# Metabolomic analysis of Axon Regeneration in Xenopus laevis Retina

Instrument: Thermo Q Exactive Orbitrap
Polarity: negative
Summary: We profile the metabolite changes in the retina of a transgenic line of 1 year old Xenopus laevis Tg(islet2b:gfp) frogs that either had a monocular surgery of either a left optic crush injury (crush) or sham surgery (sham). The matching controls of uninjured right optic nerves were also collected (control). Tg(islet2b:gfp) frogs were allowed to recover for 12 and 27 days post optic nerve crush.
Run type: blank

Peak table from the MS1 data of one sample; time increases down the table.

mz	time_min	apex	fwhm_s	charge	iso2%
90.979	5.50	1.9e4	17	-	-
81.977	5.50	8.1e3	19	-	-
298.943	5.53	5.2e4	19	-	-
90.979	5.53	4.2e4	10	-	-
170.832	5.53	3.3e4	19	-	-
168.835	5.53	2.5e4	7	-	-
184.886	5.53	2.3e4	17	-	-
172.829	5.53	2.1e4	17	-	-
158.874	5.53	1.4e4	19	-	-
214.833	5.53	1.4e4	17	-	-
134.859	5.53	1.3e4	14	-	-
208.934	5.53	1.1e4	10	-	-
134.881	5.53	9.7e3	14	-	-
257.768	5.53	9.2e3	12	-	-
118.930	5.53	8.1e3	27	-	-
133.930	5.53	7.9e3	27	-	-
157.866	5.53	7.5e3	19	-	-
118.003	5.53	6.9e3	10	-	-
210.071	5.53	6.6e3	14	-	-
121.003	5.53	6.6e3	19	-	-
232.914	5.53	6.5e3	24	-	-
150.886	5.53	6.5e3	20	-	-
231.983	5.53	6.1e3	14	-	-
139.001	5.53	6.1e3	20	-	-
148.906	5.58	8.8e4	22	-	-
127.000	5.58	8.7e4	20	-	-
172.083	5.58	7.5e4	8	-	-
224.803	5.58	7.3e4	17	-	-
246.805	5.58	7.2e4	12	1	-
172.084	5.58	6.3e4	17	-	-
170.943	5.58	6.2e4	22	-	-
135.970	5.58	6.0e4	10	-	-
104.953	5.58	5.5e4	24	-	-
231.070	5.58	5.4e4	10	1	-
257.919	5.58	4.5e4	22	-	-
156.873	5.58	4.4e4	10	-	-
258.916	5.58	4.3e4	34	-	-
126.880	5.58	4.2e4	7	-	-
91.012	5.58	3.6e4	10	-	-
236.096	5.58	3.2e4	10	-	-
222.080	5.58	3.2e4	10	-	-
176.816	5.58	3.2e4	19	-	-
242.943	5.58	3.0e4	22	-	-
226.801	5.58	2.8e4	22	-	-
144.976	5.58	2.7e4	12	-	-
131.989	5.58	2.0e4	10	-	-
206.012	5.58	2.0e4	12	-	-
381.160	5.58	1.9e4	12	-	-
164.947	5.58	1.9e4	26	-	-
160.914	5.58	1.9e4	10	-	-
228.902	5.58	1.8e4	8	-	-
248.887	5.58	1.8e4	24	-	-
255.770	5.58	1.8e4	10	-	-
182.874	5.58	1.7e4	20	-	-
186.883	5.58	1.7e4	10	-	-
257.053	5.58	1.7e4	22	-	-
114.935	5.58	1.7e4	39	-	-
119.946	5.58	1.7e4	10	-	-
144.922	5.58	1.6e4	31	-	-
212.834	5.58	1.6e4	22	-	-
172.064	5.58	1.6e4	27	-	-
167.931	5.58	1.5e4	8	-	-
248.973	5.58	1.3e4	10	-	-
236.087	5.58	1.3e4	22	-	-
168.875	5.58	1.2e4	17	-	-
271.935	5.58	1.1e4	17	-	-
162.911	5.58	1.1e4	19	-	-
140.912	5.58	1.0e4	8	-	-
238.093	5.58	9.3e3	14	-	-
228.798	5.58	9.2e3	14	-	-
264.135	5.58	8.8e3	8	-	-
263.957	5.58	8.8e3	12	-	-
196.946	5.58	8.7e3	24	-	-
201.821	5.58	8.5e3	10	-	-
256.959	5.58	8.4e3	8	-	-
158.870	5.58	8.3e3	27	-	-
130.956	5.58	8.2e3	24	-	-
180.812	5.58	8.1e3	24	-	-
121.943	5.58	8.0e3	8	-	-
179.879	5.58	7.2e3	8	-	-
242.989	5.58	7.1e3	8	-	-
218.959	5.58	7.0e3	27	-	-
314.112	5.58	6.7e3	12	-	-
340.919	5.58	6.4e3	24	-	-
298.096	5.58	5.9e3	14	-	-
199.823	5.58	5.2e3	22	-	-
91.004	5.70	9.3e4	12	-	-
182.976	5.70	2.0e3	12	-	-
112.988	5.74	2.9e3	12	-	-
218.963	5.77	7.9e3	12	-	-
134.873	5.77	4.9e3	14	-	-
172.100	5.77	2.5e3	17	-	-
173.084	5.80	7.0e4	7	-	-
224.803	5.80	5.6e4	14	-	-
226.966	5.80	4.3e4	29	1	15
129.975	5.80	4.0e4	22	-	-
238.931	5.80	3.9e4	22	-	-
316.948	5.80	3.1e4	22	-	-
182.022	5.80	2.4e4	12	-	-
150.941	5.80	2.2e4	14	-	-
247.890	5.80	2.1e4	34	-	-
244.096	5.80	2.0e4	10	-	-
158.875	5.80	1.8e4	8	-	-
326.903	5.80	1.7e4	20	-	-
306.919	5.80	1.6e4	20	-	-
91.011	5.80	1.5e4	10	-	-
325.906	5.80	1.4e4	22	-	-
294.953	5.80	1.3e4	22	-	-
159.844	5.80	1.2e4	7	-	-
200.069	5.80	1.2e4	10	-	-
240.928	5.80	1.1e4	20	-	-
172.065	5.80	1.1e4	8	-	-
154.918	5.80	1.1e4	14	-	-
172.111	5.80	1.0e4	10	-	-
164.899	5.80	9.9e3	7	-	-
136.865	5.80	9.8e3	24	-	-
240.981	5.80	9.4e3	24	-	-
384.936	5.80	9.0e3	10	-	-
206.944	5.80	9.0e3	7	-	-
249.887	5.80	8.7e3	7	-	-
310.931	5.80	8.6e3	20	-	-
116.933	5.80	8.6e3	24	-	-
315.877	5.80	8.1e3	10	-	-
296.890	5.80	8.0e3	5	-	-
197.962	5.80	8.0e3	20	-	-
374.906	5.80	6.3e3	12	-	-
394.891	5.80	6.1e3	10	-	-
152.938	5.80	5.9e3	15	-	-
232.934	5.80	5.8e3	20	-	-
179.879	5.80	5.7e3	15	-	-
362.941	5.80	5.5e3	17	-	-
393.894	5.80	5.4e3	12	-	-
188.897	5.80	5.4e3	7	-	-
308.969	5.80	5.3e3	7	-	-
246.093	5.80	5.3e3	10	-	-
298.887	5.80	5.2e3	12	-	-
214.048	5.80	4.8e3	12	-	-
156.915	5.80	4.5e3	10	-	-
254.762	5.80	4.5e3	17	-	-
254.917	5.80	4.3e3	19	-	-
324.946	5.80	3.9e3	15	-	-
116.971	5.80	3.8e3	17	-	-
210.098	5.80	3.8e3	7	-	-
261.906	5.80	3.7e3	17	-	-
384.862	5.80	3.6e3	15	-	-
387.026	5.80	3.6e3	12	-	-
156.911	5.80	3.5e3	13	-	-
137.909	5.80	3.4e3	17	-	-
138.906	5.80	3.2e3	7	-	-
183.920	5.80	3.1e3	15	-	-
260.916	5.80	3.1e3	41	-	-
117.019	5.80	3.0e3	45	-	-
341.985	5.80	2.9e3	22	-	-
82.953	5.86	7.2e4	10	-	-
312.973	5.94	2.6e3	46	-	-
90.994	5.96	7.1e3	9	-	-
317.929	5.96	3.0e3	36	-	-
208.987	5.96	2.5e3	22	-	-
132.852	5.99	5.9e3	22	-	-
206.988	5.99	1.4e3	12	-	-
82.971	6.02	4.7e4	18	-	-
216.830	6.02	2.0e3	28	-	-
167.001	6.02	1.7e3	12	-	-
105.018	6.05	8.4e4	18	-	-
102.956	6.05	4.9e4	22	-	-
84.950	6.05	3.5e4	14	-	-
134.880	6.05	6.1e3	16	-	-
267.813	6.05	4.0e3	17	-	-
121.912	6.05	3.5e3	22	-	-
246.092	6.05	2.4e3	12	-	-
208.059	6.05	2.4e3	17	-	-
258.985	6.05	2.3e3	35	-	-
155.853	6.05	2.2e3	25	-	-
205.947	6.05	2.2e3	43	-	-
136.845	6.05	2.2e3	18	-	-
180.989	6.05	2.1e3	52	-	-
150.901	6.05	2.0e3	19	-	-
189.931	6.09	8.5e4	24	-	-
244.806	6.09	5.8e4	50	-	-
158.990	6.09	3.7e4	39	1	-
132.864	6.09	3.7e4	24	-	-
248.802	6.09	1.8e4	59	-	-
172.091	6.09	1.7e4	24	-	-
272.932	6.09	7.9e3	59	-	-
257.053	6.09	7.6e3	26	-	-
132.908	6.09	7.2e3	21	-	-
134.885	6.09	6.0e3	16	-	-
132.887	6.09	5.5e3	18	-	-
134.856	6.09	4.8e3	22	-	-
251.890	6.09	3.9e3	25	-	-
178.903	6.09	3.6e3	24	-	-
218.988	6.09	3.6e3	22	-	-
134.841	6.09	3.5e3	22	-	-
134.874	6.09	3.4e3	43	-	-
269.811	6.09	3.0e3	22	-	-
172.093	6.09	3.0e3	20	-	-
130.956	6.09	2.9e3	15	-	-
306.966	6.09	2.6e3	26	-	-
179.879	6.09	2.6e3	16	-	-
382.163	6.09	2.6e3	32	-	-
165.902	6.09	2.5e3	26	-	-
175.968	6.09	2.5e3	30	-	-
146.891	6.09	2.3e3	34	-	-
172.118	6.09	2.3e3	12	-	-
187.907	6.09	2.2e3	58	-	-
130.991	6.09	2.0e3	36	-	-
207.931	6.09	2.0e3	36	-	-
249.099	6.09	2.0e3	15	-	-
185.845	6.09	1.7e3	20	-	-
113.016	6.09	1.5e3	19	-	-
164.835	6.14	9.1e4	17	-	-
132.826	6.14	7.8e3	16	-	-
132.888	6.14	4.7e3	20	-	-
134.879	6.14	4.5e3	24	-	-
91.015	6.14	2.7e3	26	-	-
210.883	6.14	2.4e3	30	-	-
147.911	6.14	2.1e3	33	-	-
155.821	6.14	2.0e3	25	-	-
240.855	6.14	1.7e3	22	-	-
349.877	6.14	1.6e3	16	-	-
136.864	6.17	1.2e4	8	-	-
136.858	6.17	9.8e3	19	-	-
134.843	6.17	6.5e3	15	-	-
132.846	6.17	6.4e3	17	-	-
264.934	6.17	2.7e3	23	-	-
215.868	6.17	2.6e3	52	-	-
245.984	6.17	2.2e3	47	-	-
156.911	6.17	2.2e3	32	-	-
232.074	6.17	2.0e3	19	-	-
158.071	6.17	1.9e3	12	-	-
82.971	6.20	3.6e4	33	-	-
156.056	6.20	6.7e3	20	-	-
172.092	6.20	6.6e3	20	-	-
155.877	6.20	5.5e3	24	-	-
201.821	6.20	4.2e3	20	-	-
157.875	6.20	3.8e3	12	-	-
249.808	6.20	3.3e3	32	-	-
134.875	6.20	3.3e3	22	-	-
179.879	6.20	3.2e3	10	-	-
285.908	6.20	2.9e3	26	-	-
132.855	6.20	2.8e3	18	-	-
259.050	6.20	2.5e3	22	-	-
154.995	6.20	2.4e3	33	-	-
313.736	6.20	2.4e3	44	-	-
259.766	6.20	2.3e3	34	-	-
197.889	6.20	2.3e3	31	-	-
87.677	6.20	2.2e3	16	-	-
263.115	6.20	2.2e3	36	-	-
311.169	6.20	2.1e3	30	-	-
469.646	6.20	1.9e3	41	-	-
141.893	6.20	1.8e3	46	-	-
172.065	6.20	1.8e3	19	-	-
192.932	6.20	1.7e3	40	-	-
166.907	6.20	1.7e3	14	-	-
341.985	6.20	1.5e3	22	-	-
256.049	6.23	6.7e4	26	-	-
132.864	6.23	4.2e4	10	-	-
132.869	6.23	3.8e4	12	-	-
132.864	6.23	3.3e4	24	-	-
178.815	6.23	2.9e4	28	-	-
158.846	6.23	2.7e4	19	-	-
135.970	6.23	2.1e4	26	-	-
182.988	6.23	2.1e4	36	-	-
305.963	6.23	1.7e4	46	-	-
307.961	6.23	1.6e4	46	-	-
255.770	6.23	1.6e4	26	-	-
126.880	6.23	1.5e4	22	-	-
253.772	6.23	1.4e4	28	-	-
232.763	6.23	1.2e4	58	-	-
146.965	6.23	1.2e4	20	-	-
230.766	6.23	1.1e4	26	-	-
194.915	6.23	9.6e3	24	-	-
163.838	6.23	9.6e3	19	-	-
234.761	6.23	9.4e3	41	-	-
257.768	6.23	7.7e3	56	-	-
309.958	6.23	5.9e3	62	-	-
207.918	6.23	3.7e3	47	-	-
165.836	6.23	3.2e3	24	-	-
296.981	6.23	2.8e3	25	-	-
195.915	6.23	2.8e3	41	-	-
206.921	6.23	2.8e3	28	-	-
141.894	6.23	2.7e3	24	-	-
160.838	6.23	2.7e3	36	-	-
225.897	6.23	2.7e3	35	-	-
172.829	6.23	2.6e3	26	-	-
277.130	6.23	2.6e3	36	-	-
256.920	6.23	2.6e3	30	-	-
315.734	6.23	2.4e3	48	-	-
165.905	6.23	2.3e3	23	-	-
164.004	6.23	2.1e3	26	-	-
159.859	6.23	2.1e3	14	-	-
115.002	6.23	2.1e3	8	-	-
245.810	6.23	2.0e3	42	-	-
253.888	6.23	1.9e3	12	-	-
269.746	6.23	1.9e3	20	-	-
284.081	6.23	1.8e3	21	-	-
335.862	6.23	1.5e3	49	-	-
314.729	6.26	5.6e3	63	-	-
325.184	6.26	3.0e3	40	-	-
134.892	6.26	2.3e3	37	-	-
132.894	6.26	2.1e3	30	-	-
217.865	6.26	1.7e3	42	-	-
87.679	6.30	1.8e3	18	-	-
81.977	6.33	8.7e2	15	-	-
134.849	6.37	5.0e3	15	-	-
179.862	6.37	2.2e3	34	-	-
223.083	6.37	1.3e3	15	-	-
187.893	6.40	2.4e3	50	-	-
87.676	6.40	1.2e3	24	-	-
177.865	6.43	4.1e3	49	-	-
167.836	6.43	2.5e3	30	-	-
189.931	6.46	4.7e4	26	-	-
134.867	6.46	3.3e4	14	-	-
316.948	6.46	8.4e3	16	-	-
315.877	6.46	2.7e3	26	-	-
346.872	6.46	1.9e3	49	-	-
169.833	6.46	1.8e3	32	-	-
230.899	6.46	1.5e3	33	-	-
191.854	6.46	1.4e3	12	-	-
152.924	6.46	1.3e3	35	-	-
82.953	6.50	5.9e4	18	-	-
105.018	6.50	3.8e4	22	-	-
107.993	6.50	8.4e3	37	-	-
112.987	6.50	3.8e3	9	-	-
229.997	6.50	1.5e3	12	-	-
206.988	6.50	1.4e3	20	-	-
159.886	6.50	1.1e3	35	-	-
194.855	6.50	9.7e2	41	-	-
236.979	6.54	1.2e3	60	-	-
260.916	6.57	1.6e3	23	-	-
185.886	6.57	9.1e2	20	-	-
287.078	6.57	8.6e2	21	-	-
224.803	6.60	3.4e4	14	-	-
172.084	6.60	7.6e3	18	-	-
134.907	6.60	3.2e3	16	-	-
87.680	6.60	1.4e3	9	-	-
87.680	6.60	1.2e3	9	-	-
317.732	6.60	8.9e2	11	-	-
136.864	6.63	8.7e3	16	-	-
312.731	6.63	8.0e3	65	-	-
310.733	6.63	4.8e3	65	-	-
208.898	6.63	3.3e3	54	-	-
267.748	6.63	2.4e3	20	-	-
436.071	6.63	2.1e3	9	-	-
154.994	6.63	2.0e3	14	-	-
223.792	6.63	1.9e3	16	-	-
265.750	6.63	1.9e3	42	-	-
172.831	6.63	1.4e3	37	-	-
452.923	6.63	1.3e3	27	-	-
180.923	6.63	1.2e3	17	-	-
228.934	6.63	1.2e3	45	-	-
169.928	6.63	1.2e3	10	-	-
108.934	6.63	1.1e3	35	-	-
183.919	6.63	1.1e3	9	-	-
90.993	6.63	9.1e2	9	-	-
80.973	6.70	8.6e4	21	-	-
102.956	6.70	3.1e4	22	-	-
104.953	6.70	1.2e4	14	-	-
91.004	6.70	8.2e3	10	-	-
92.927	6.70	7.1e3	12	-	-
146.891	6.70	1.6e3	15	-	-
99.896	6.77	9.1e2	10	-	-
132.868	6.80	4.9e4	8	-	-
224.803	6.80	2.8e4	12	-	-
127.896	6.80	2.5e4	11	-	-
132.870	6.80	2.1e4	8	-	-
132.864	6.80	1.6e4	22	-	-
132.869	6.80	1.5e4	21	-	-
110.999	6.80	1.4e4	19	-	-
166.832	6.80	1.2e4	35	-	-
187.860	6.80	9.0e3	18	-	-
132.871	6.80	7.7e3	8	-	-
173.084	6.80	7.4e3	8	-	-
189.857	6.80	6.5e3	19	-	-
170.832	6.80	5.3e3	41	-	-
168.835	6.80	3.2e3	17	-	-
158.875	6.80	3.0e3	8	-	-
216.937	6.80	1.5e3	23	-	-
174.828	6.80	1.3e3	27	-	-
254.917	6.80	1.2e3	17	-	-
87.674	6.80	1.1e3	17	-	-
136.904	6.80	1.1e3	9	-	-
222.797	6.80	1.1e3	23	-	-
171.831	6.80	1.0e3	33	-	-
118.991	6.80	9.7e2	8	-	-
103.919	6.80	7.7e2	22	-	-
294.953	6.82	1.8e3	9	-	-
339.922	6.82	1.1e3	13	-	-
256.920	6.82	1.0e3	14	-	-
368.084	6.82	1.0e3	15	-	-
155.892	6.82	8.0e2	21	-	-
82.971	6.89	2.1e4	17	-	-
105.018	6.89	1.8e4	5	-	-
102.955	6.89	1.8e4	12	-	-
142.974	6.89	1.5e3	36	-	-
173.867	6.89	1.3e3	37	-	-
166.923	6.89	1.2e3	37	-	-
263.115	6.89	1.1e3	8	-	-
94.003	6.89	1.1e3	11	-	-
82.953	6.92	3.3e4	17	-	-
